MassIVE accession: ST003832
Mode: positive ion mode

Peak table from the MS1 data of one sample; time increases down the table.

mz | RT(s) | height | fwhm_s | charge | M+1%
155.045 | 336 | 2.1e5 | 31 | - | -
588.194 | 336 | 9.0e4 | 48 | - | -
207.061 | 336 | 8.5e4 | 16 | - | -
562.224 | 336 | 7.1e4 | 18 | - | -
454.172 | 336 | 6.3e4 | 25 | - | -
304.113 | 336 | 6.2e4 | 21 | - | -
133.099 | 338 | 2.7e5 | 57 | - | -
427.166 | 338 | 2.0e5 | 54 | - | -
338.155 | 338 | 8.1e4 | 16 | - | -
367.085 | 338 | 7.0e4 | 24 | - | -
739.323 | 338 | 6.8e4 | 10 | - | -
377.250 | 338 | 6.1e4 | 16 | - | -
563.221 | 339 | 2.9e5 | 28 | - | -
687.296 | 339 | 1.7e5 | 22 | - | -
603.213 | 339 | 1.6e5 | 49 | - | -
346.076 | 339 | 1.3e5 | 39 | - | -
624.191 | 339 | 1.3e5 | 55 | - | -
694.314 | 339 | 1.2e5 | 33 | - | -
275.123 | 339 | 6.6e4 | 10 | - | -
526.183 | 339 | 6.1e4 | 25 | - | -
551.177 | 339 | 5.4e4 | 13 | - | -
331.002 | 339 | 5.0e4 | 10 | - | -
261.155 | 341 | 3.0e5 | 33 | - | -
555.208 | 341 | 2.0e5 | 27 | - | -
139.124 | 341 | 9.7e4 | 46 | - | -
354.139 | 341 | 7.9e4 | 25 | - | -
114.055 | 341 | 6.9e4 | 10 | - | -
478.155 | 341 | 5.4e4 | 10 | - | -
741.324 | 341 | 4.7e4 | 12 | - | -
447.091 | 342 | 2.4e5 | 37 | - | -
557.207 | 342 | 1.9e5 | 48 | - | -
541.216 | 342 | 1.2e5 | 49 | - | -
401.187 | 342 | 1.1e5 | 24 | - | -
312.171 | 342 | 9.7e4 | 25 | - | -
309.227 | 342 | 9.4e4 | 182 | - | -
237.196 | 342 | 7.9e4 | 72 | - | -
139.076 | 342 | 7.4e4 | 45 | - | -
153.066 | 342 | 6.5e4 | 34 | - | -
189.051 | 342 | 6.2e4 | 18 | - | -
446.094 | 342 | 5.8e4 | 16 | - | -
537.166 | 342 | 4.7e4 | 12 | - | -
145.986 | 344 | 1.3e5 | 72 | - | -
482.167 | 344 | 1.1e5 | 21 | - | -
496.146 | 344 | 7.8e4 | 48 | - | -
162.998 | 344 | 5.8e4 | 6 | - | -
359.108 | 344 | 5.6e4 | 21 | - | -
394.170 | 345 | 3.0e5 | 21 | - | -
166.098 | 345 | 1.7e5 | 116 | - | -
116.071 | 345 | 1.5e5 | 40 | - | -
268.172 | 345 | 1.3e5 | 33 | - | -
721.266 | 345 | 1.3e5 | 25 | - | -
276.155 | 345 | 9.0e4 | 9 | - | -
306.081 | 345 | 5.8e4 | 10 | - | -
227.102 | 345 | 5.0e4 | 9 | - | -
231.097 | 347 | 5.2e5 | 43 | - | -
392.118 | 347 | 5.0e5 | 85 | - | -
130.050 | 347 | 4.5e5 | 45 | - | -
245.065 | 347 | 2.7e5 | 36 | - | -
370.233 | 347 | 1.9e5 | 33 | - | -
145.061 | 347 | 1.5e5 | 18 | - | -
145.050 | 347 | 1.5e5 | 34 | - | -
278.087 | 347 | 1.0e5 | 112 | - | -
147.055 | 347 | 8.7e4 | 106 | - | -
310.163 | 347 | 8.6e4 | 24 | - | -
87.093 | 347 | 7.7e4 | 36 | - | -
323.144 | 347 | 7.2e4 | 15 | - | -
193.133 | 347 | 6.1e4 | 18 | - | -
146.118 | 347 | 5.2e4 | 13 | - | -
216.086 | 348 | 2.1e5 | 24 | - | -
138.122 | 348 | 1.2e5 | 30 | - | -
510.162 | 348 | 1.2e5 | 36 | - | -
91.107 | 348 | 1.2e5 | 49 | - | -
236.064 | 348 | 1.0e5 | 28 | - | -
350.088 | 348 | 7.4e4 | 63 | - | -
198.076 | 350 | 8.8e4 | 43 | - | -
378.113 | 350 | 6.7e4 | 31 | - | -
128.143 | 350 | 5.5e4 | 18 | - | -
347.144 | 350 | 5.3e4 | 22 | - | -
219.097 | 351 | 2.5e5 | 58 | - | -
544.168 | 351 | 2.4e5 | 25 | - | -
368.099 | 351 | 2.0e5 | 18 | - | -
259.092 | 351 | 1.3e5 | 36 | - | -
339.139 | 351 | 1.2e5 | 36 | - | -
338.134 | 351 | 1.1e5 | 31 | - | -
320.108 | 351 | 1.0e5 | 33 | - | -
393.122 | 351 | 9.2e4 | 70 | - | -
352.134 | 351 | 8.6e4 | 28 | - | -
180.094 | 351 | 7.5e4 | 18 | - | -
218.113 | 351 | 7.4e4 | 27 | - | -
305.134 | 351 | 7.0e4 | 76 | - | -
211.011 | 351 | 6.9e4 | 30 | - | -
139.087 | 351 | 6.6e4 | 30 | - | -
114.074 | 351 | 6.6e4 | 24 | - | -
183.076 | 351 | 6.5e4 | 9 | - | -
303.129 | 353 | 1.7e5 | 27 | - | -
280.102 | 353 | 1.1e5 | 36 | - | -
250.941 | 353 | 7.3e4 | 27 | - | -
237.911 | 353 | 6.9e4 | 39 | - | -
759.570 | 353 | 5.4e4 | 15 | - | -
377.130 | 354 | 8.0e4 | 22 | - | -
215.131 | 354 | 7.7e4 | 27 | - | -
354.066 | 354 | 6.7e4 | 36 | - | -
377.145 | 355 | 4.3e5 | 16 | 1 | 22
513.145 | 355 | 1.6e5 | 39 | - | -
615.183 | 355 | 1.4e5 | 21 | - | -
276.119 | 355 | 1.4e5 | 36 | - | -
348.161 | 355 | 1.3e5 | 34 | - | -
310.124 | 355 | 1.2e5 | 16 | - | -
324.092 | 355 | 1.0e5 | 43 | - | -
331.113 | 355 | 9.1e4 | 10 | - | -
118.065 | 355 | 8.4e4 | 21 | - | -
626.175 | 355 | 7.7e4 | 31 | - | -
152.071 | 355 | 7.2e4 | 37 | - | -
443.060 | 355 | 6.1e4 | 16 | - | -
103.039 | 355 | 6.1e4 | 15 | - | -
294.081 | 357 | 1.5e5 | 24 | - | -
276.071 | 357 | 1.1e5 | 28 | - | -
151.057 | 357 | 9.6e4 | 7 | - | -
156.078 | 357 | 9.2e4 | 10 | - | -
168.066 | 357 | 7.2e4 | 52 | - | -
175.107 | 357 | 7.2e4 | 27 | - | -
221.092 | 357 | 6.5e4 | 45 | - | -
274.103 | 358 | 1.6e5 | 28 | - | -
159.092 | 358 | 1.4e5 | 18 | - | -
144.081 | 358 | 1.1e5 | 22 | - | -
306.099 | 358 | 1.0e5 | 52 | - | -
206.085 | 358 | 1.0e5 | 85 | - | -
203.092 | 358 | 9.6e4 | 13 | - | -
560.144 | 358 | 9.5e4 | 31 | - | -
132.081 | 358 | 8.1e4 | 27 | - | -
154.098 | 358 | 8.1e4 | 30 | - | -
213.087 | 358 | 7.9e4 | 57 | - | -
235.100 | 358 | 6.6e4 | 39 | - | -
657.194 | 358 | 6.5e4 | 12 | - | -
146.045 | 358 | 6.5e4 | 7 | - | -
114.055 | 358 | 6.4e4 | 46 | - | -
366.119 | 358 | 6.3e4 | 34 | - | -
620.165 | 358 | 6.1e4 | 18 | - | -
608.169 | 358 | 6.0e4 | 9 | - | -
306.081 | 358 | 5.5e4 | 24 | - | -
83.085 | 358 | 5.3e4 | 13 | - | -
572.162 | 360 | 4.7e5 | 42 | 1 | 20
275.087 | 360 | 2.8e5 | 99 | - | -
157.072 | 360 | 1.8e5 | 27 | - | -
210.061 | 360 | 1.5e5 | 33 | - | -
155.075 | 360 | 1.5e5 | 24 | - | -
461.358 | 360 | 1.3e5 | 43 | - | -
323.109 | 360 | 1.2e5 | 12 | - | -
298.113 | 360 | 1.1e5 | 21 | - | -
248.170 | 360 | 1.1e5 | 98 | - | -
184.108 | 360 | 1.0e5 | 37 | - | -
312.092 | 360 | 1.0e5 | 24 | - | -
185.165 | 360 | 9.9e4 | 37 | - | -
542.135 | 360 | 7.5e4 | 18 | - | -
291.129 | 360 | 7.5e4 | 24 | - | -
170.060 | 360 | 6.9e4 | 13 | - | -
198.104 | 360 | 6.8e4 | 21 | - | -
146.060 | 361 | 2.0e5 | 25 | - | -
382.133 | 361 | 2.0e5 | 36 | - | -
511.143 | 361 | 1.7e5 | 34 | - | -
120.070 | 361 | 1.3e5 | 33 | - | -
566.158 | 361 | 1.2e5 | 27 | - | -
440.084 | 361 | 1.2e5 | 7 | - | -
122.070 | 361 | 1.2e5 | 31 | - | -
182.190 | 361 | 1.1e5 | 25 | - | -
571.165 | 361 | 1.1e5 | 40 | - | -
428.084 | 361 | 1.0e5 | 25 | - | -
473.264 | 361 | 9.3e4 | 60 | - | -
180.095 | 361 | 7.9e4 | 25 | - | -
344.117 | 361 | 7.6e4 | 18 | - | -
548.148 | 361 | 7.4e4 | 18 | - | -
437.108 | 361 | 7.3e4 | 7 | - | -
157.079 | 361 | 7.2e4 | 16 | - | -
185.130 | 361 | 7.1e4 | 21 | - | -
193.143 | 361 | 6.3e4 | 85 | - | -
602.155 | 361 | 6.2e4 | 16 | - | -
310.112 | 361 | 6.2e4 | 13 | - | -
718.573 | 361 | 5.6e4 | 13 | - | -
137.045 | 363 | 2.7e5 | 25 | - | -
140.044 | 363 | 2.6e5 | 25 | - | -
249.119 | 363 | 1.7e5 | 40 | - | -
203.113 | 363 | 1.6e5 | 19 | - | -
306.129 | 363 | 1.1e5 | 36 | - | -
203.175 | 363 | 7.3e4 | 21 | - | -
218.085 | 363 | 7.0e4 | 48 | - | -
126.074 | 363 | 6.3e4 | 57 | - | -
598.140 | 363 | 6.2e4 | 37 | - | -
203.025 | 363 | 5.8e4 | 13 | - | -
408.113 | 364 | 4.2e5 | 61 | - | -
590.173 | 364 | 3.4e5 | 45 | 1 | 29
204.100 | 364 | 1.7e5 | 24 | - | -
102.051 | 364 | 1.1e5 | 22 | - | -
352.104 | 364 | 9.0e4 | 34 | - | -
158.076 | 364 | 8.5e4 | 24 | - | -
139.080 | 364 | 6.8e4 | 30 | - | -
444.119 | 364 | 6.4e4 | 30 | - | -
260.135 | 364 | 6.1e4 | 16 | - | -
440.139 | 364 | 6.0e4 | 19 | - | -
72.044 | 366 | 3.3e5 | 42 | - | -
709.230 | 366 | 2.7e5 | 33 | 1 | 33
